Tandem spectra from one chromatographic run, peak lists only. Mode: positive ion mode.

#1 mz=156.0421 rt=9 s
72.9374: 585
74.0967: 135
90.9477: 231
108.9585: 38
113.9638: 996
130.0630: 92
131.9744: 547
132.9586: 80
140.0469: 36
156.0423: 1000

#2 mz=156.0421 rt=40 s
72.9374: 616
74.0966: 190
90.9478: 240
108.9582: 46
113.9638: 1000
115.9640: 47
130.0630: 139
131.9743: 487
132.9586: 42
156.0423: 996

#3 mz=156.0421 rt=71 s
72.9374: 455
74.0967: 189
90.9476: 186
113.9638: 688
115.9643: 62
130.0631: 98
131.9743: 392
132.9588: 71
140.0473: 32
156.0423: 1000

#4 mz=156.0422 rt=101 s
72.9375: 403
74.0967: 171
90.9478: 110
95.0496: 25
113.9639: 572
115.9638: 74
130.0630: 102
131.9744: 341
132.9588: 77
156.0423: 1000

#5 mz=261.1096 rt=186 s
84.9600: 204
85.9989: 47
188.0281: 55
261.1093: 1000

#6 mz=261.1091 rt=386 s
62.9911: 53
65.9647: 50
68.0382: 48
84.9599: 332
147.0149: 49
253.0776: 52
256.8829: 71
261.1091: 1000

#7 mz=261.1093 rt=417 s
84.9598: 316
90.9680: 46
91.8581: 45
97.0995: 47
256.8832: 95
261.1091: 1000

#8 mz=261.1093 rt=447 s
84.9599: 246
157.1591: 60
207.8286: 59
261.1090: 1000

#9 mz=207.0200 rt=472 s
113.9638: 65
114.9657: 14
115.9641: 1000
131.9743: 37
133.9748: 335
156.9910: 65
165.1134: 36
165.9912: 50
166.0971: 18
184.0021: 110

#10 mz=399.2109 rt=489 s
57.0705: 586
150.0231: 57
399.2116: 1000

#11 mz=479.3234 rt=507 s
98.9844: 38
124.9376: 346
139.1222: 20
297.7807: 22
311.1353: 124
351.6691: 20
479.3240: 1000

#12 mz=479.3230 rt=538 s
98.9842: 42
110.0414: 22
124.9378: 319
199.8672: 29
212.9860: 20
311.1355: 122
328.0327: 23
352.2441: 22
439.9813: 25
479.3239: 1000

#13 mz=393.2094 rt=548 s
87.0931: 20
110.8570: 22
289.1273: 29
301.3253: 24
322.0717: 25
393.2100: 1000

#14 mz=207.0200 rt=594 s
84.9459: 12
115.9642: 1000
116.9720: 45
133.9748: 364
156.9908: 64
165.9912: 69
184.0019: 105

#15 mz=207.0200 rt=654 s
64.9916: 20
115.9642: 1000
116.9719: 25
133.9748: 358
165.1144: 24
165.9911: 37
184.0022: 114

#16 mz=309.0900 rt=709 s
90.9768: 180
121.9662: 31
204.0198: 34
210.0089: 31
227.0356: 141
228.0193: 89
229.0150: 110
268.0618: 1000
269.0643: 45
309.0877: 84

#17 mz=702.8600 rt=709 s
80.9480: 43
90.9767: 438
158.9642: 623
226.9519: 1000
227.9586: 30
362.9281: 165
533.8636: 30

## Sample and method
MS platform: Q Exactive
Run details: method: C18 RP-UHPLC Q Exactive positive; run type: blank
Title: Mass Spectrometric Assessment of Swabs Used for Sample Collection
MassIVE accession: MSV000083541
